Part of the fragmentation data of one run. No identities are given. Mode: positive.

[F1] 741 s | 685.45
peaks = [(158.96, 2), (200.95, 2), (226.95, 6), (227.97, 2), (291.19, 2), (292.95, 2), (318.24, 2), (362.92, 2), (364.95, 2), (371.17, 2), (378.10, 2), (379.91, 2), (397.23, 2), (430.95, 2), (433.02, 2), (459.21, 2), (465.22, 2), (480.95, 2), (549.49, 2), (615.46, 2), (624.39, 2), (629.54, 2), (635.08, 2), (681.61, 2), (682.51, 2), (683.35, 2), (685.43, 100), (685.58, 3)]

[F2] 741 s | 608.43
peaks = [(210.91, 5), (226.95, 5), (264.14, 5), (272.71, 5), (282.27, 7), (282.31, 6), (283.32, 9), (284.28, 4), (309.40, 5), (349.94, 5), (362.93, 5), (364.37, 5), (404.93, 7), (448.90, 4), (473.40, 7), (474.95, 6), (492.57, 8), (525.37, 5), (577.37, 8), (605.33, 5), (606.38, 6), (606.43, 5), (606.56, 5), (606.60, 5), (608.42, 100), (608.48, 10), (608.66, 7), (608.73, 5)]

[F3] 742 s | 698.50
peaks = [(94.31, 8), (104.75, 9), (158.96, 32), (226.95, 100), (228.96, 8), (294.94, 14), (311.29, 9), (317.18, 8), (332.85, 8), (362.92, 8), (388.02, 7), (430.91, 58), (498.90, 15), (521.48, 7), (526.35, 7), (529.25, 7), (545.34, 10), (563.33, 7), (566.89, 36), (573.39, 7), (590.35, 11), (629.38, 7), (633.09, 7), (642.65, 7), (643.57, 8), (655.30, 10), (695.49, 7), (698.49, 35)]

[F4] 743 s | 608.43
peaks = [(158.96, 4), (190.65, 3), (222.60, 4), (226.95, 16), (242.93, 4), (265.96, 4), (282.32, 9), (336.92, 6), (362.92, 7), (363.93, 3), (404.91, 5), (430.91, 5), (474.95, 4), (498.40, 3), (508.55, 3), (509.55, 3), (521.58, 5), (558.77, 3), (566.98, 3), (583.88, 4), (599.15, 3), (605.44, 5), (606.40, 5), (606.63, 3), (606.70, 4), (608.42, 100), (608.54, 5), (608.66, 6)]

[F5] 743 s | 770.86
peaks = [(129.99, 6), (146.11, 6), (158.96, 23), (159.97, 4), (162.99, 5), (177.27, 5), (226.95, 100), (235.13, 8), (275.23, 4), (294.94, 5), (339.14, 6), (362.92, 26), (371.17, 5), (425.36, 6), (430.92, 45), (431.92, 9), (452.79, 4), (498.90, 24), (499.90, 7), (500.90, 4), (501.95, 4), (566.89, 27), (634.87, 6), (655.45, 5), (700.83, 4), (702.86, 12), (768.62, 4), (770.86, 5)]

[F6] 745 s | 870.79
peaks = [(130.15, 8), (158.96, 13), (226.95, 100), (243.93, 8), (247.10, 8), (268.96, 7), (294.94, 8), (324.90, 7), (332.21, 8), (336.32, 7), (347.22, 7), (362.92, 17), (363.94, 7), (412.18, 7), (420.88, 8), (430.91, 30), (498.90, 9), (566.89, 19), (634.87, 9), (684.12, 7), (702.85, 14), (703.87, 8), (731.30, 8), (770.84, 9), (802.77, 7), (831.53, 7), (867.54, 9), (868.54, 9)]

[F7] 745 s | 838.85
peaks = [(136.12, 5), (142.72, 5), (158.96, 8), (226.95, 100), (289.13, 5), (294.94, 6), (362.93, 15), (430.91, 45), (431.91, 8), (498.89, 21), (510.63, 5), (566.89, 42), (567.89, 7), (568.90, 5), (634.87, 21), (635.88, 5), (636.01, 4), (702.86, 31), (703.88, 6), (704.87, 6), (705.83, 4), (736.87, 5), (770.85, 15), (772.51, 7), (772.85, 5), (835.57, 9), (838.57, 5), (838.84, 9)]

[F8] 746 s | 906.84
peaks = [(111.59, 9), (177.88, 12), (226.95, 77), (228.96, 9), (294.08, 9), (294.94, 21), (362.92, 64), (384.28, 9), (430.91, 100), (431.92, 13), (466.53, 14), (498.89, 19), (499.90, 10), (500.91, 10), (566.89, 35), (573.17, 9), (634.88, 32), (702.86, 19), (770.84, 41), (771.86, 14), (834.81, 9), (838.84, 28), (842.55, 9), (847.71, 9), (891.56, 9), (903.54, 15), (906.83, 32), (907.09, 10)]

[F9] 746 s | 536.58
peaks = [(111.05, 8), (154.72, 10), (200.20, 9), (200.95, 8), (214.08, 8), (226.95, 10), (254.28, 14), (268.30, 8), (269.90, 10), (282.32, 9), (284.29, 14), (325.23, 7), (336.93, 9), (362.92, 8), (389.17, 7), (393.20, 10), (406.91, 7), (430.94, 8), (450.51, 8), (468.15, 7), (492.52, 8), (499.90, 9), (533.34, 8), (533.46, 8), (534.29, 8), (534.34, 11), (536.36, 17), (536.57, 100)]

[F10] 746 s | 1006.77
peaks = [(216.26, 10), (226.95, 22), (362.92, 27), (404.93, 12), (420.88, 18), (430.91, 30), (432.93, 10), (466.53, 16), (467.53, 12), (468.55, 11), (494.57, 100), (495.56, 55), (496.58, 15), (498.89, 15), (508.59, 11), (526.84, 10), (542.92, 10), (566.89, 15), (567.90, 13), (583.89, 13), (642.45, 10), (728.14, 14), (802.78, 10), (906.82, 13), (910.29, 12), (974.82, 12), (1004.43, 14), (1006.44, 17)]

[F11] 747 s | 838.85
peaks = [(74.11, 5), (158.96, 28), (158.99, 5), (216.93, 4), (226.95, 100), (273.20, 5), (294.94, 6), (306.17, 7), (362.93, 34), (430.91, 30), (431.92, 12), (445.40, 6), (498.90, 16), (566.89, 60), (567.88, 10), (584.84, 5), (634.87, 23), (635.87, 7), (636.53, 5), (702.86, 41), (703.87, 9), (704.48, 4), (704.86, 7), (770.84, 17), (834.58, 5), (835.56, 6), (838.55, 9), (838.85, 5)]

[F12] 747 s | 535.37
peaks = [(90.98, 27), (123.12, 24), (135.05, 23), (158.96, 21), (226.95, 75), (268.97, 22), (271.32, 22), (282.28, 23), (282.31, 22), (284.29, 38), (286.30, 24), (301.22, 22), (362.93, 68), (406.63, 25), (430.91, 53), (451.80, 22), (492.55, 30), (497.10, 26), (498.90, 23), (520.58, 22), (532.50, 21), (532.56, 48), (532.86, 24), (533.32, 47), (533.45, 24), (533.83, 46), (535.35, 100), (535.43, 37)]

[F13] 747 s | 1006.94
peaks = [(47.42, 7), (226.95, 62), (294.94, 7), (301.12, 7), (354.91, 7), (362.93, 19), (430.91, 16), (432.93, 7), (466.53, 25), (467.54, 7), (468.56, 7), (484.05, 7), (494.56, 100), (495.57, 45), (496.57, 19), (498.89, 7), (520.57, 7), (523.60, 7), (566.88, 7), (598.80, 7), (634.86, 10), (702.86, 9), (703.95, 7), (728.11, 14), (774.88, 8), (818.32, 8), (820.81, 7), (1004.43, 8)]

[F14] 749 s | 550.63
peaks = [(158.97, 8), (226.95, 23), (247.42, 7), (254.29, 8), (255.29, 7), (268.29, 9), (282.33, 9), (298.34, 8), (303.87, 8), (344.03, 8), (346.89, 7), (412.92, 8), (458.31, 8), (464.50, 8), (476.24, 9), (480.47, 9), (491.80, 8), (493.28, 12), (508.54, 8), (508.61, 9), (518.34, 8), (524.86, 10), (532.03, 9), (533.36, 9), (543.39, 10), (548.36, 9), (548.51, 8), (550.63, 100)]

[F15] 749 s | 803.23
peaks = [(47.44, 11), (136.11, 11), (145.78, 9), (146.12, 17), (158.28, 10), (188.47, 11), (226.95, 100), (263.13, 10), (294.94, 22), (310.91, 11), (312.16, 10), (362.93, 21), (369.24, 11), (422.88, 9), (430.91, 41), (444.34, 11), (498.90, 19), (557.79, 10), (566.89, 21), (634.88, 17), (702.85, 13), (739.72, 11), (770.86, 18), (778.75, 10), (800.69, 11), (801.68, 10), (802.90, 13), (803.21, 20)]

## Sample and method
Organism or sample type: Cyanobacteria
Instrument: maXis
Preparation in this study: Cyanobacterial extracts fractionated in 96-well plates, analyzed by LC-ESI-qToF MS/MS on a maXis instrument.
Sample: method: LC-ESI-qToF MS/MS, maXis
Dataset: Cyanobacteria
